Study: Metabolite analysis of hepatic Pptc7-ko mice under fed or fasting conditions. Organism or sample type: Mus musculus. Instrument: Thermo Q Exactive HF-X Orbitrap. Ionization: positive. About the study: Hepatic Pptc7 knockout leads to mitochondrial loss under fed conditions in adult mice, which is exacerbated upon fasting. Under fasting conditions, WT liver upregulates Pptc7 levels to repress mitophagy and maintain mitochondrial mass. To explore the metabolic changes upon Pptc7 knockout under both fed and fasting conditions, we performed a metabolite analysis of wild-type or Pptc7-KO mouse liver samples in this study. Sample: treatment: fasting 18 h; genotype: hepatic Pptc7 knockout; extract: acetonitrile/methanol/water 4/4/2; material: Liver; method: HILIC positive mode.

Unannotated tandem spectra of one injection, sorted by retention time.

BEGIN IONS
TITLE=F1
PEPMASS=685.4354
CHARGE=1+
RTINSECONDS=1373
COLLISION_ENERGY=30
685.4360 100
670.4117 1
END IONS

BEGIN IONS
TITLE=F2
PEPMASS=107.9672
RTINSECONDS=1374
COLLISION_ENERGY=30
93.0579 59
81.0453 100
80.0502 42
69.0496 40
51.9137 39
END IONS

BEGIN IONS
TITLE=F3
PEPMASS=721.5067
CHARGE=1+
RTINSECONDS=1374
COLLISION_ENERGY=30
59.0612 100
END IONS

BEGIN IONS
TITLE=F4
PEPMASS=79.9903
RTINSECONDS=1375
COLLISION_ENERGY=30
53.0393 100
END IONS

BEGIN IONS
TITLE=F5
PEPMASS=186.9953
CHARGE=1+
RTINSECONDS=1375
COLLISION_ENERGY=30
104.9927 100
END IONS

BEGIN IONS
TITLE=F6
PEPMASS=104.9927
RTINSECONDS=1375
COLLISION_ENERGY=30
94.3035 100
89.0025 75
80.4280 79
62.2905 69
61.6220 71
60.5930 73
60.4118 68
56.3125 65
END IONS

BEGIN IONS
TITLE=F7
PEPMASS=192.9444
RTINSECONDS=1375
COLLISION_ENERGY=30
107.9672 100
END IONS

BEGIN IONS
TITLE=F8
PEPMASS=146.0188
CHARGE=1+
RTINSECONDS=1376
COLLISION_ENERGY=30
146.0868 18
146.0807 39
146.0710 37
146.0603 100
END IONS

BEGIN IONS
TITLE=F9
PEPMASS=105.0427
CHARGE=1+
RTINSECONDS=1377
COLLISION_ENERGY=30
80.9471 76
65.9803 78
60.0817 100
END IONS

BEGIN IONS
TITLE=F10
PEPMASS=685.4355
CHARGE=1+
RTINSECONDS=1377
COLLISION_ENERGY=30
685.4362 100
670.4121 1
END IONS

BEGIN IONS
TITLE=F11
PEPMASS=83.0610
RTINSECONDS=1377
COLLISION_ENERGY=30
83.0610 100
56.0502 5
END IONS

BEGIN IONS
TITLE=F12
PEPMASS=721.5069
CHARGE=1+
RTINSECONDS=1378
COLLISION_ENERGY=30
59.0612 100
END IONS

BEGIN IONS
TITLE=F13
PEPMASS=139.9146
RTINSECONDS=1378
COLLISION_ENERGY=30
132.0480 37
116.9861 41
113.0460 54
98.9759 100
95.0661 32
81.0453 38
74.0971 82
58.0658 33
END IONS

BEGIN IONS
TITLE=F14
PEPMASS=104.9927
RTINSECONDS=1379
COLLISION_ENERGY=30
67.6548 92
55.6857 100
51.7000 95
END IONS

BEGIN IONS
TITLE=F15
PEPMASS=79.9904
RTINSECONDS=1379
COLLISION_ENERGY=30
53.0393 100
END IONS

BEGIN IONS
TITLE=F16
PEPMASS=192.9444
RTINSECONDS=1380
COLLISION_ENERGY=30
107.9672 100
END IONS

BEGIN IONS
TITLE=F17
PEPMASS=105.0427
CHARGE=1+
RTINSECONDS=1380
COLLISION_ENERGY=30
100.1322 95
89.3939 77
86.0135 100
81.2167 86
69.2407 90
55.6850 97
END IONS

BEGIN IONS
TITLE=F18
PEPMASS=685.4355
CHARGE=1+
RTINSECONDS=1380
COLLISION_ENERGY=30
685.4360 100
670.4118 1
END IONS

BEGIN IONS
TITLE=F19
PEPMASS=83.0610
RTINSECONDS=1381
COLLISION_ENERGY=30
83.0611 100
66.0345 1
56.0502 5
54.0346 1
END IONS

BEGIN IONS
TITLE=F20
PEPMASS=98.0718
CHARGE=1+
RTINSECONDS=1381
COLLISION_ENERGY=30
98.0718 84
81.0454 100
71.0611 3
57.0455 27
54.0346 34
END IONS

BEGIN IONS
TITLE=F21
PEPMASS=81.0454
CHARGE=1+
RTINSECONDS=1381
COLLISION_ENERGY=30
81.0454 36
54.0346 100
53.9982 3
END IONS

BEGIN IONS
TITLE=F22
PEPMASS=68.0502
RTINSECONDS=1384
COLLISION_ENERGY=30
68.0502 100
68.0331 18
68.0268 4
67.0298 1
END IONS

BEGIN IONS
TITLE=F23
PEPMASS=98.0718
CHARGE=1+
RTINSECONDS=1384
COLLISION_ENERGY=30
98.0718 79
81.0454 100
71.0611 3
57.0455 27
54.0346 41
END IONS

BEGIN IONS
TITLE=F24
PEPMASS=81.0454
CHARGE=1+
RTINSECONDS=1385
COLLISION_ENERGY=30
81.0454 31
54.0347 100
53.9982 2
END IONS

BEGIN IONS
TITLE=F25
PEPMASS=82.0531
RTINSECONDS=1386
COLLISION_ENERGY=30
82.0530 16
67.0297 6
55.0379 100
55.0015 2
54.0346 46
53.9982 2
END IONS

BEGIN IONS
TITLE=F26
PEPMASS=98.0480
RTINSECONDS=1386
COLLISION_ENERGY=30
81.0454 100
71.0611 3
57.0455 28
54.0346 42
END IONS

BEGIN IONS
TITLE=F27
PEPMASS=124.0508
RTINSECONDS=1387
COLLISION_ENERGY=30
85.8888 11
83.0610 100
61.9293 9
END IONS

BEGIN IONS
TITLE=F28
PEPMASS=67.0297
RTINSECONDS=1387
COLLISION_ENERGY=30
67.0549 1
67.0298 100
END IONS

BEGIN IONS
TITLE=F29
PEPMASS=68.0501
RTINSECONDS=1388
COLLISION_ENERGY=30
68.0502 100
68.0331 26
68.0267 6
67.0297 1
END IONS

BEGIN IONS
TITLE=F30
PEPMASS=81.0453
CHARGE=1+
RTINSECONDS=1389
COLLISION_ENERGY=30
81.0454 31
54.0346 100
53.9982 2
END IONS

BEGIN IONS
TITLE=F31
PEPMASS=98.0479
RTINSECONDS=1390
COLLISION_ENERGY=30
81.0454 100
71.0610 3
57.0455 23
54.0346 42
END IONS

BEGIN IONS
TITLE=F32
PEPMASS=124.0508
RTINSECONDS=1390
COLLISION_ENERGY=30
107.2865 17
94.6545 16
83.0610 100
70.3087 18
66.3316 16
62.7275 15
END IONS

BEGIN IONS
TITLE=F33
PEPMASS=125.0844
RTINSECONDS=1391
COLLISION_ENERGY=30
125.0830 100
110.9769 7
97.9128 6
94.9674 7
84.0643 20
83.0609 28
58.9696 6
51.9140 6
END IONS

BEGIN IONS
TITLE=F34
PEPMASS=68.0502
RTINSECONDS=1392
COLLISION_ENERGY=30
68.0502 100
68.0331 31
68.0268 6
67.0298 1
END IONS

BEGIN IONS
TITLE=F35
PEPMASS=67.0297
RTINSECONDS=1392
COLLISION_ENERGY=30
67.0549 1
67.0298 100
END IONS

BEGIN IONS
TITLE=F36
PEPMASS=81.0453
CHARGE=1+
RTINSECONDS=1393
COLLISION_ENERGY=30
81.0454 28
54.0346 100
53.9982 2
END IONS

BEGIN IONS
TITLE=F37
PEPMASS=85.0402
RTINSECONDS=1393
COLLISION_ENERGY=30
85.0403 100
68.0250 3
67.0549 1
57.0536 2
57.0342 1
56.0502 1
END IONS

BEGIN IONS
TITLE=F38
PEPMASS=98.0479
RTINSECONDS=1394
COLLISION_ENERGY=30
98.0480 3
81.0454 100
71.0610 3
57.0455 28
56.0376 5
54.0346 45
END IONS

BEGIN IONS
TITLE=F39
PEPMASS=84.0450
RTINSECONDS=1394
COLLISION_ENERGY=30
84.0450 100
56.0502 38
53.0029 1
END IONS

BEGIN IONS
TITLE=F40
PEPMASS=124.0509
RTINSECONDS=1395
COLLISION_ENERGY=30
83.0609 100
82.0533 17
71.0767 16
49.9997 18
END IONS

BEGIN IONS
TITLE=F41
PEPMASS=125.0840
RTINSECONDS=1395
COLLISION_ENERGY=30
125.0837 100
121.1208 8
84.0642 20
83.0609 22
END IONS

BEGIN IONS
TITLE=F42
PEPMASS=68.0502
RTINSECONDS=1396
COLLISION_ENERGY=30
68.0502 100
68.0332 31
68.0268 6
67.0298 1
END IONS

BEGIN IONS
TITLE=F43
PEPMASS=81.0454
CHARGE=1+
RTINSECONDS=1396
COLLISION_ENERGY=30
81.0454 27
54.0346 100
53.9982 3
END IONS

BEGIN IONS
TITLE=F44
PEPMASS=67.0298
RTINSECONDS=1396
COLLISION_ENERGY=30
67.0549 1
67.0298 100
END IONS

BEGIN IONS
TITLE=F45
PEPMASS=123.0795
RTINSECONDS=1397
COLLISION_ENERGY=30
109.6702 3
83.4750 3
82.0532 100
62.4394 3
61.1302 3
52.4338 3
END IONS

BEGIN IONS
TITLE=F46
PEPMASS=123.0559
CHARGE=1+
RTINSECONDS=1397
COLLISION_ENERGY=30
123.0556 8
82.0532 100
80.0501 2
END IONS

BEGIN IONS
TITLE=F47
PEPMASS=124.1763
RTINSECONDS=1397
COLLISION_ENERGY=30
96.8800 42
94.0394 46
93.9605 42
83.0610 100
END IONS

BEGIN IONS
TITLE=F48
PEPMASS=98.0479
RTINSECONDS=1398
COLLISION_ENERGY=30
98.0480 6
81.0454 100
71.0610 3
57.0455 34
56.0376 8
54.0346 39
END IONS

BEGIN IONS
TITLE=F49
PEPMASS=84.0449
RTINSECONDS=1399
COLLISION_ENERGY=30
84.0451 100
56.0503 34
53.0029 1
END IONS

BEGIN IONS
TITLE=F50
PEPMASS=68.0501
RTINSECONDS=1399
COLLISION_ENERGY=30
68.0863 1
68.0502 100
68.0331 29
68.0268 6
67.0298 1
END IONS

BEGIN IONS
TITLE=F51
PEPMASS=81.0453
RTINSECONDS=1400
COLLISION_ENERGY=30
81.0453 31
54.0346 100
53.9982 3
END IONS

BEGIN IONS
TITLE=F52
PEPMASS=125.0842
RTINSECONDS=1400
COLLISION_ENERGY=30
125.0841 100
84.0643 27
83.0609 24
80.9439 9
END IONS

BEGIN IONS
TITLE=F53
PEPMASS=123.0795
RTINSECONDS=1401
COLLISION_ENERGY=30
123.0791 5
117.8724 4
100.9288 3
82.0532 100
79.0713 4
END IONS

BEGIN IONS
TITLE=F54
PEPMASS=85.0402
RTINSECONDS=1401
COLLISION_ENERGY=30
85.0403 100
68.0249 1
67.0549 1
57.0535 1
57.0342 1
END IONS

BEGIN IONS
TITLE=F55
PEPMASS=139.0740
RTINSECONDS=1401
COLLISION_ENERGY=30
139.0748 15
133.9737 9
113.9628 9
98.0480 100
58.0295 10
57.0217 29
END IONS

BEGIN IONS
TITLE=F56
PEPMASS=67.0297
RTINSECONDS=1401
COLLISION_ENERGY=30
67.0549 1
67.0299 100
END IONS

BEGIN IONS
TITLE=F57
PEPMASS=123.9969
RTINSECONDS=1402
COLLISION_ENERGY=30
83.0610 100
77.6460 26
58.6719 22
END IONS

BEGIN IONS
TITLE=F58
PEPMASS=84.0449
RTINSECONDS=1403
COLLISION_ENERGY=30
84.0450 100
56.0502 38
53.0029 1
END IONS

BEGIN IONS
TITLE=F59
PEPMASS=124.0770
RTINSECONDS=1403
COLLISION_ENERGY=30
100.8661 29
83.0610 100
72.0646 33
END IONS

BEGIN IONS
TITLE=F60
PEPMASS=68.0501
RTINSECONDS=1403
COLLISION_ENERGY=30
68.0502 100
68.0332 29
68.0268 6
67.0298 1
END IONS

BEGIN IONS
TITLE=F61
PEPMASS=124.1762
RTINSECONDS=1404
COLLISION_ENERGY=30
115.2679 33
107.2849 32
105.2406 32
83.0609 100
81.3293 31
73.7753 35
END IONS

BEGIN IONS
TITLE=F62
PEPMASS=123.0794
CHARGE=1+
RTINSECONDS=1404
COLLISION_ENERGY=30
82.0532 100
75.0577 4
61.9946 4
56.9508 4
END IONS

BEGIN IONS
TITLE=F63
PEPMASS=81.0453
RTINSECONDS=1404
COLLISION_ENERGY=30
81.0453 29
79.0549 3
54.0346 100
53.9982 2
END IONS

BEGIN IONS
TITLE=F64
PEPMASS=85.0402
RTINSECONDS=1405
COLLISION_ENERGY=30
85.0403 100
68.0250 1
67.0549 1
57.0535 1
57.0342 1
56.0502 1
END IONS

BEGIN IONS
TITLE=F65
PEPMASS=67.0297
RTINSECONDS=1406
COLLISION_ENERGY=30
67.0298 100
65.0393 1
END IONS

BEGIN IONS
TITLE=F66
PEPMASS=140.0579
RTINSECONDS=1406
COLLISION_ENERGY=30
140.0581 39
122.0714 2
122.0475 3
109.8935 2
99.0558 20
99.0319 5
98.0479 2
81.0215 27
69.9930 4
58.0295 100
57.0454 3
END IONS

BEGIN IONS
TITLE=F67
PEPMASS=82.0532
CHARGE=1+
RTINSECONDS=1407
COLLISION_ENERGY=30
82.0531 100
67.0298 40
55.0379 71
54.0346 49
END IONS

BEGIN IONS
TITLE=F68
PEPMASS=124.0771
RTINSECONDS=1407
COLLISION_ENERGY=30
83.0610 100
82.0533 17
61.0237 14
60.9116 15
END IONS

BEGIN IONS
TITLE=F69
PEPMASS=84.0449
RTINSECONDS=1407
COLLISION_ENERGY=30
84.0451 100
56.0503 38
53.0029 1
END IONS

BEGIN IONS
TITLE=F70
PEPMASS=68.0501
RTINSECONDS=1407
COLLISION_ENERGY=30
68.0502 100
68.0331 32
68.0268 7
67.0298 1
END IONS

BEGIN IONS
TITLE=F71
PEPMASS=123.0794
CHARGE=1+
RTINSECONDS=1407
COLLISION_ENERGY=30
123.0795 4
116.2595 3
115.7989 4
107.2851 5
88.2280 4
82.0531 100
59.6123 4
51.1251 3
END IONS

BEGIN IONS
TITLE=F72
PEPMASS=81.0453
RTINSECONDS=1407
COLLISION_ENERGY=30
81.0453 27
79.0548 3
54.0346 100
53.9982 3
END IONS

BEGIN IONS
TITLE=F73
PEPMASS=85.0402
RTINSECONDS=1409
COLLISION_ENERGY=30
85.0403 100
68.0250 1
67.0549 1
57.0706 1
57.0536 1
57.0342 1
56.0502 1
END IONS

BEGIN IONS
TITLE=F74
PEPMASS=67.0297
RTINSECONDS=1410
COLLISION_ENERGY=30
67.0298 100
65.0392 1
END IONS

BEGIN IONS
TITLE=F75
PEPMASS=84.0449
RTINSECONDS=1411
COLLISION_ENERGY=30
84.0451 100
56.0503 34
53.0030 1
END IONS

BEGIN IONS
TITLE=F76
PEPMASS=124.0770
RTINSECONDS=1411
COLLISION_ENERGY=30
103.8656 22
83.0609 100
83.0565 27
82.0534 24
END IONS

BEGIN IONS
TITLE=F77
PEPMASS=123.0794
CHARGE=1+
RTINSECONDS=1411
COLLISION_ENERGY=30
107.4921 3
100.0027 3
85.8913 3
82.0532 100
79.2012 3
71.7472 3
62.1868 3
54.1752 2
50.3802 3
END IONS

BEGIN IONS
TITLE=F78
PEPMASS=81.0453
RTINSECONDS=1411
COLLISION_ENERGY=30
81.0454 29
79.0549 4
54.0346 100
53.9982 3
END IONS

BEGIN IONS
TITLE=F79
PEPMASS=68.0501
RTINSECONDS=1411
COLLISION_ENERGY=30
68.0502 100
68.0331 32
68.0268 7
END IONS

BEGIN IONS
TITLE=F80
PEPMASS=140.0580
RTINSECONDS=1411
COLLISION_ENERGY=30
140.0581 58
122.0715 2
122.0476 3
99.0558 24
99.0318 3
98.0718 3
81.0215 36
69.9930 6
58.0295 100
57.0455 5
END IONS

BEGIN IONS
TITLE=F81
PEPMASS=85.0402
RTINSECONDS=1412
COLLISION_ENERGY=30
85.0403 100
68.0250 1
67.0549 1
57.0706 1
57.0535 2
57.0455 1
57.0342 2
56.0502 1
END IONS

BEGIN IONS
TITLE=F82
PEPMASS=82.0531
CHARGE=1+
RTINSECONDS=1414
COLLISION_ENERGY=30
82.0531 100
60.9706 18
58.9927 20
55.0379 64
54.0345 28
END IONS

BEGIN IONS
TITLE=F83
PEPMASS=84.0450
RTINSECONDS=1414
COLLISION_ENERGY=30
84.0451 100
56.0503 35
53.0029 1
END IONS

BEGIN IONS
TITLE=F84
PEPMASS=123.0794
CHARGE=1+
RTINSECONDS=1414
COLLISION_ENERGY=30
85.8912 3
82.0532 100
71.9222 3
64.9635 3
63.9438 3
END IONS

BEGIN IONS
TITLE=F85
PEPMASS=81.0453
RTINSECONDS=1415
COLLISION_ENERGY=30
81.0453 28
79.0548 3
54.0346 100
53.9982 3
END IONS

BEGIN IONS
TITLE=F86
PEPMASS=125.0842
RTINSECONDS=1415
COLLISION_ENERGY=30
125.0840 100
118.0911 8
84.0642 19
83.0609 15
END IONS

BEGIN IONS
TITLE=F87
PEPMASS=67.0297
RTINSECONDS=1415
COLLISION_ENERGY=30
67.0298 100
65.0393 1
END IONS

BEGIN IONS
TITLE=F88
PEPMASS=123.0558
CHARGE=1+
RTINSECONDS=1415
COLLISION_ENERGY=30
123.0553 3
82.0532 100
END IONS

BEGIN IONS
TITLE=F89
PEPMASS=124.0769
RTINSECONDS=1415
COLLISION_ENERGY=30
104.8775 20
83.0609 100
83.0564 51
82.0531 30
68.0837 16
50.0234 16
END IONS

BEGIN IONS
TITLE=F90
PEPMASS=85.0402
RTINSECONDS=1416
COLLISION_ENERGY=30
85.0402 100
68.0250 1
67.0549 1
57.0705 1
57.0536 2
57.0342 1
56.0503 1
END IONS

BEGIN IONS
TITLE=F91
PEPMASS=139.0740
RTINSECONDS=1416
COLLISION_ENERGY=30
139.0748 11
121.1227 9
103.8537 6
98.0480 100
83.0497 10
69.0706 7
67.0550 8
58.0295 10
57.0217 17
55.0550 9
END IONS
